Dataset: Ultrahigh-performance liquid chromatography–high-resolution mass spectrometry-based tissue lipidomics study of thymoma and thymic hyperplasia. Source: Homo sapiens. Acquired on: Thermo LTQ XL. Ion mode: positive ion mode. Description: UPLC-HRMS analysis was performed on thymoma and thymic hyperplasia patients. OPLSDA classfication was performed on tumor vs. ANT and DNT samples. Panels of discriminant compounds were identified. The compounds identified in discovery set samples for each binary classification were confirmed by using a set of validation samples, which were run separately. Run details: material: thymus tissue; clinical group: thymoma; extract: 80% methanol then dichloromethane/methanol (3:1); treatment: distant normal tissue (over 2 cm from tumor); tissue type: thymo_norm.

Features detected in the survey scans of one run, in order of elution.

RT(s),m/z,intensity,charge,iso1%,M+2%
34,602.252,4.1e4,1,57,-
34,243.207,3.7e4,-,-,-
34,555.227,3.3e4,1,40,-
34,200.164,3.3e4,-,-,-
34,273.167,3.0e4,-,-,-
34,250.177,2.7e4,-,-,-
34,266.151,2.4e4,-,-,-
34,516.329,2.3e4,-,-,-
34,198.729,2.2e4,-,-,-
34,588.236,1.8e4,-,-,-
34,693.294,1.7e4,-,-,-
34,288.253,1.7e4,-,-,-
34,579.227,1.6e4,-,-,-
34,186.149,1.5e4,-,-,-
34,258.206,1.5e4,-,-,-
34,378.320,1.3e4,-,-,-
34,182.081,1.2e4,-,-,-
34,193.143,1.2e4,-,-,-
34,147.112,1.0e4,-,-,-
34,207.159,9.5e3,-,-,-
34,287.244,9.2e3,-,-,-
34,618.248,7.1e3,-,-,-
35,544.360,5.1e4,-,-,-
35,255.149,5.0e4,-,-,-
35,285.253,4.3e4,-,-,-
35,518.308,3.5e4,-,-,-
35,251.185,3.0e4,-,-,-
35,632.413,2.7e4,-,-,-
35,439.198,2.5e4,-,-,-
35,794.909,1.7e4,-,-,-
35,226.180,1.6e4,-,-,-
35,409.160,1.5e4,-,-,-
35,497.232,1.5e4,1,47,-
35,256.191,1.4e4,-,-,-
35,175.119,1.2e4,-,-,-
35,476.262,1.2e4,-,-,-
35,724.279,1.1e4,-,-,-
35,618.221,1.0e4,-,-,-
35,617.241,9.9e3,-,-,-
35,557.215,8.5e3,-,-,-
36,460.280,7.0e4,1,28,-
36,240.196,6.8e4,-,-,-
36,437.191,6.8e4,1,22,-
36,235.123,4.3e4,-,-,-
36,818.406,2.7e4,-,-,-
36,616.417,2.0e4,-,-,-
36,254.211,1.8e4,-,-,-
36,689.412,1.8e4,-,-,-
36,260.258,1.8e4,-,-,-
36,158.117,1.7e4,-,-,-
36,242.211,1.5e4,-,-,-
37,660.443,6.3e4,1,39,-
37,659.330,4.7e4,1,43,-
37,196.838,4.3e4,-,-,-
37,362.334,1.7e4,-,-,-
37,460.291,1.7e4,-,-,-
37,170.066,1.6e4,-,-,-
37,818.421,1.5e4,-,-,-
37,221.107,1.2e4,-,-,-
37,181.122,1.2e4,-,-,-
37,529.324,1.1e4,-,-,-
37,622.276,1.1e4,-,-,-
38,433.250,6.6e4,1,40,31
38,274.248,4.6e4,-,-,-
38,274.307,4.4e4,-,-,-
38,274.304,4.4e4,-,-,-
38,274.241,4.3e4,-,-,-
38,274.239,3.1e4,-,-,-
38,646.268,2.9e4,1,41,-
38,476.275,2.6e4,-,-,-
38,510.280,2.2e4,-,-,-
38,851.394,2.1e4,-,-,-
38,244.227,2.0e4,-,-,-
38,461.261,1.5e4,-,-,-
38,460.231,1.3e4,-,-,-
38,198.742,7.8e3,-,-,-
39,732.512,7.1e4,1,42,20
39,196.840,5.2e4,-,-,-
39,478.319,4.5e4,-,-,-
39,273.493,3.7e4,-,-,-
39,198.735,2.9e4,-,-,-
39,108.061,2.5e4,-,-,-
39,256.227,2.2e4,-,-,-
39,646.276,2.2e4,-,-,-
39,492.269,2.1e4,-,-,-
39,275.265,2.1e4,-,-,-
39,486.282,1.3e4,-,-,-
39,196.759,1.2e4,-,-,-
39,135.077,9.2e3,-,-,-
39,256.258,8.8e3,-,-,-
40,269.165,6.5e4,-,-,-
40,196.843,4.7e4,-,-,-
40,244.263,3.9e4,-,-,-
40,555.523,2.4e4,-,-,-
40,794.929,2.3e4,-,-,-
40,872.343,1.3e4,-,-,-
40,115.068,1.3e4,-,-,-
40,256.252,1.1e4,-,-,-
40,619.259,1.0e4,-,-,-
40,198.739,8.9e3,-,-,-
40,318.291,7.1e4,-,-,-
40,318.310,5.7e4,1,30,-
40,275.282,5.3e4,-,-,-
40,871.324,4.1e4,1,57,-
40,283.741,3.8e4,-,-,-
40,198.733,2.6e4,-,-,-
40,318.319,2.4e4,-,-,-
40,415.197,1.6e4,-,-,-
40,621.272,1.6e4,-,-,-
40,483.247,1.5e4,-,-,-
40,415.221,1.5e4,-,-,-
40,267.243,1.4e4,-,-,-
40,200.237,1.4e4,-,-,-
40,449.162,1.3e4,-,-,-
40,268.227,1.1e4,-,-,-
40,214.252,1.1e4,-,-,-
40,482.689,1.1e4,-,-,-
40,196.919,1.1e4,-,-,-
40,186.221,1.0e4,-,-,-
40,516.271,9.8e3,-,-,-
40,251.143,6.2e3,-,-,-
41,316.284,6.7e4,-,-,-
41,460.253,5.5e4,1,32,-
41,460.286,4.8e4,-,-,-
41,518.285,3.9e4,1,28,-
41,564.192,3.4e4,1,46,39
41,304.299,3.0e4,-,-,-
41,706.269,2.7e4,1,64,-
41,534.280,1.7e4,-,-,-
41,962.368,1.4e4,-,-,-
41,354.226,1.2e4,-,-,-
41,256.247,1.1e4,-,-,-
41,460.321,1.1e4,-,-,-
42,288.289,5.3e4,-,-,-
42,723.294,1.9e4,1,46,-
42,494.381,1.9e4,-,-,-
42,398.152,1.7e4,-,-,-
42,294.242,1.4e4,-,-,-
42,871.340,1.1e4,-,-,-
42,343.295,8.1e3,-,-,-
42,330.299,7.4e3,-,-,-
43,436.267,2.4e4,-,-,-
43,364.143,1.7e4,-,-,-
43,386.325,1.6e4,-,-,-
43,339.300,1.0e4,-,-,-
43,364.283,8.1e3,-,-,-
44,294.206,5.0e4,-,-,-
44,220.112,3.1e4,-,-,-
44,434.382,2.9e4,-,-,-
44,413.174,1.9e4,-,-,-
44,332.119,1.8e4,-,-,-
44,314.232,1.2e4,-,-,-
44,324.274,9.7e3,-,-,-
45,716.506,4.1e4,1,38,-
45,280.248,2.6e4,-,-,-
45,322.237,2.2e4,-,-,-
45,354.646,1.0e4,-,-,-
45,706.217,8.0e3,-,-,-
45,451.178,7.2e3,-,-,-
45,414.284,6.9e3,-,-,-
46,206.096,2.7e4,-,-,-
46,664.158,2.3e4,-,-,-
46,619.161,1.9e4,1,44,-
46,664.461,1.3e4,-,-,-
46,399.159,1.2e4,-,-,-
46,214.180,1.2e4,-,-,-
46,632.168,1.1e4,-,-,-
46,286.274,1.0e4,-,-,-
46,272.295,8.8e3,-,-,-
46,572.434,7.1e3,-,-,-
46,451.679,7.0e3,-,-,-
46,672.480,7.0e3,-,-,-
46,383.150,6.5e3,-,-,-
46,114.066,6.3e3,-,-,-
46,342.300,5.8e3,-,-,-
47,532.382,5.9e4,1,19,-
47,411.357,5.4e4,1,17,-
47,522.413,5.2e4,1,24,-
47,797.310,3.8e4,1,55,-
47,280.263,3.0e4,-,-,-
47,528.216,2.5e4,1,47,-
47,620.433,2.1e4,-,-,-
47,328.357,1.9e4,-,-,-
47,442.315,1.3e4,-,-,-
47,376.319,9.9e3,-,-,-
47,646.146,8.6e3,-,-,-
47,636.165,8.0e3,-,-,-
47,263.241,7.8e3,-,-,-
47,706.204,6.8e3,-,-,-
47,295.227,6.7e3,-,-,-
47,284.206,6.5e3,-,-,-
48,130.158,6.6e4,-,-,-
48,332.294,3.9e4,-,-,-
48,576.408,2.6e4,-,-,-
48,324.216,2.6e4,-,-,-
48,678.210,2.4e4,1,45,-
48,568.337,2.0e4,-,-,-
48,810.553,1.6e4,-,-,-
48,527.208,1.5e4,-,-,-
48,392.314,1.2e4,-,-,-
48,269.248,1.2e4,-,-,-
48,518.321,1.1e4,-,-,-
48,344.315,1.1e4,-,-,-
48,854.584,1.0e4,-,-,-
48,358.331,9.7e3,-,-,-
48,380.278,7.5e3,-,-,-
48,286.237,7.0e3,-,-,-
49,428.336,6.1e4,1,20,-
49,316.321,5.0e4,-,-,-
49,472.361,3.8e4,1,24,-
49,390.110,3.4e4,-,-,-
49,391.108,3.0e4,-,-,-
49,443.672,2.7e4,2,89,-
49,468.307,2.0e4,-,-,-
49,766.526,1.8e4,-,-,-
49,407.136,1.7e4,-,-,-
49,360.346,1.7e4,-,-,-
49,434.168,1.6e4,-,-,-
49,137.045,1.5e4,-,-,-
49,398.361,1.5e4,-,-,-
49,270.243,1.5e4,-,-,-
49,408.134,1.5e4,-,-,-
49,322.274,1.4e4,-,-,-
49,314.268,1.0e4,-,-,-
49,347.305,1.0e4,-,-,-
49,484.383,8.5e3,-,-,-
49,238.095,6.3e3,-,-,-
49,257.222,5.5e3,-,-,-
50,343.331,7.0e4,1,12,-
50,384.310,6.0e4,1,18,-
50,354.336,5.1e4,-,-,-
50,678.476,4.3e4,1,32,-
50,284.295,2.6e4,-,-,-
50,417.403,2.6e4,1,23,-
50,429.367,2.5e4,-,-,-
50,722.502,2.4e4,1,42,-
50,572.253,2.1e4,-,-,-
50,396.330,1.4e4,-,-,-
50,440.356,1.2e4,-,-,-
50,479.317,1.2e4,-,-,-
50,1045.621,9.4e3,-,-,-
50,352.305,9.4e3,-,-,-
50,431.382,7.8e3,-,-,-
50,325.320,6.3e3,-,-,-
50,396.365,5.8e3,-,-,-
50,590.424,6.9e4,1,23,-
50,424.304,5.6e4,-,-,-
50,634.450,4.8e4,1,29,-
50,371.362,2.4e4,-,-,-
50,308.294,1.7e4,-,-,-
50,1027.574,1.5e4,1,73,-
50,462.413,1.2e4,-,-,-
50,698.534,1.2e4,-,-,-
50,396.273,1.1e4,-,-,-
50,125.575,9.9e3,-,-,-
50,484.275,7.8e3,-,-,-
50,506.418,5.3e3,-,-,-
50,112.086,4.1e3,-,-,-
51,342.372,6.7e4,1,16,-
51,546.398,6.4e4,1,24,-
51,379.247,5.4e4,-,-,-
51,308.279,2.9e4,-,-,-
51,369.346,2.6e4,-,-,-
51,390.320,2.1e4,-,-,-
51,744.538,6.5e3,-,-,-
51,542.711,5.7e3,-,-,-
51,190.799,5.3e3,-,-,-
51,223.063,4.9e3,-,-,-
51,228.149,4.1e3,-,-,-
52,350.305,6.0e4,-,-,-
52,395.362,3.0e4,-,-,-
52,445.688,2.8e4,2,58,-
52,594.470,2.5e4,1,29,-
52,429.404,2.4e4,1,28,-
52,570.354,2.2e4,1,33,-
52,566.439,2.1e4,1,39,-
52,198.728,1.9e4,-,-,-
52,1021.622,1.8e4,1,51,-
52,1029.591,1.8e4,1,42,-
52,524.273,1.7e4,-,-,-
52,794.910,1.2e4,-,-,-
52,997.622,1.0e4,-,-,-
52,891.371,1.0e4,-,-,-
52,530.284,9.5e3,-,-,-
52,298.346,9.4e3,-,-,-
52,482.321,6.3e3,-,-,-
53,502.278,6.5e4,-,-,-
53,955.574,6.0e4,1,57,12
53,768.610,4.9e4,-,-,-
53,458.346,2.9e4,-,-,-
53,688.517,2.5e4,1,28,-
53,502.262,2.1e4,-,-,-
53,732.543,1.8e4,-,-,-
53,962.569,1.1e4,-,-,-
53,776.569,1.0e4,-,-,-
53,304.248,8.0e3,-,-,-
53,119.574,7.7e3,-,-,-
53,196.918,6.6e3,-,-,-
53,398.326,6.4e3,-,-,-
53,1142.262,5.6e3,-,-,-
53,372.364,5.1e3,-,-,-
54,814.616,7.3e4,1,44,-
54,523.244,4.4e4,1,35,-
54,348.289,4.1e4,1,22,-
54,644.491,3.4e4,1,26,-
54,840.634,3.2e4,1,39,-
54,384.346,3.1e4,-,-,-
54,1005.594,2.6e4,-,-,-
54,770.589,2.0e4,-,-,-
54,531.363,1.4e4,-,-,-
54,758.553,1.4e4,-,-,-
54,548.298,1.2e4,-,-,-
54,786.585,9.0e3,-,-,-
54,132.588,9.0e3,-,-,-
54,965.906,8.1e3,-,-,-
54,790.585,7.1e3,-,-,-
55,480.155,6.9e4,1,21,-
55,508.186,4.3e4,-,-,-
55,600.465,3.8e4,1,44,-
55,986.595,3.7e4,-,-,-
55,463.129,3.6e4,-,-,-
55,558.376,3.2e4,1,28,-
55,507.269,2.3e4,-,-,-
55,838.614,1.8e4,1,62,-
55,702.533,1.8e4,-,-,-
55,303.231,1.7e4,-,-,-
55,242.284,1.7e4,-,-,-
55,400.341,1.3e4,-,-,-
55,548.253,1.2e4,-,-,-
55,429.295,1.2e4,-,-,-
55,335.257,1.1e4,-,-,-
55,414.320,1.1e4,-,-,-
55,618.181,1.0e4,-,-,-
55,746.558,8.2e3,-,-,-
55,785.570,7.0e3,-,-,-
55,392.292,7.0e3,-,-,-
55,553.325,7.0e3,-,-,-
55,352.286,6.8e3,-,-,-
55,241.480,5.1e3,-,-,-
55,588.387,4.9e3,-,-,-
56,556.439,5.5e4,1,28,-
56,526.408,2.9e4,-,-,-
56,836.600,1.8e4,1,56,-
56,524.296,1.5e4,-,-,-
56,707.662,1.5e4,-,-,-
56,427.351,1.3e4,-,-,-
56,681.648,1.0e4,-,-,-
56,412.376,9.8e3,-,-,-
56,1006.638,7.5e3,-,-,-
56,386.361,6.5e3,-,-,-
56,484.361,5.6e3,-,-,-
56,313.329,5.6e3,-,-,-
57,425.409,4.1e4,1,14,-
57,572.368,2.4e4,-,-,-
57,658.506,1.9e4,-,-,-
57,344.315,1.9e4,-,-,-
57,980.616,1.6e4,-,-,-
57,427.424,1.5e4,-,-,-
57,705.648,1.0e4,1,55,-
57,1007.609,9.1e3,-,-,-
57,400.385,9.0e3,-,-,-
57,820.606,8.9e3,-,-,-
57,317.247,7.7e3,-,-,-
57,368.388,5.9e3,-,-,-
57,1031.602,5.5e3,-,-,-
57,328.284,4.4e3,-,-,-
58,374.302,3.8e4,1,16,-
58,614.481,3.2e4,1,39,-
58,301.293,2.1e4,-,-,-
58,703.632,1.7e4,-,-,-
58,651.600,1.5e4,-,-,-
58,344.351,1.4e4,-,-,-
58,390.276,1.1e4,-,-,-
58,810.583,1.1e4,-,-,-
58,625.585,9.8e3,-,-,-
58,311.305,8.7e3,-,-,-
58,385.349,6.9e3,-,-,-
58,516.330,6.4e3,-,-,-
58,356.315,5.0e3,-,-,-
58,764.527,4.4e3,-,-,-
59,570.455,5.2e4,1,22,-
59,312.326,3.0e4,-,-,-
59,278.248,2.6e4,-,-,-
59,450.317,1.2e4,-,-,-
59,452.394,1.2e4,-,-,-
59,468.328,1.2e4,-,-,-
59,594.374,8.3e3,-,-,-
59,975.637,7.7e3,-,-,-
59,151.096,6.5e3,-,-,-
59,363.309,5.3e3,-,-,-
59,600.285,5.3e3,-,-,-
59,564.258,5.2e3,-,-,-
59,720.498,5.0e3,-,-,-
59,518.321,5.0e3,-,-,-
59,552.302,5.0e3,-,-,-
59,314.268,4.9e3,-,-,-
60,526.429,6.4e4,1,22,-
60,408.367,2.8e4,-,-,-
60,513.385,2.3e4,-,-,-
60,1009.621,1.5e4,1,62,-
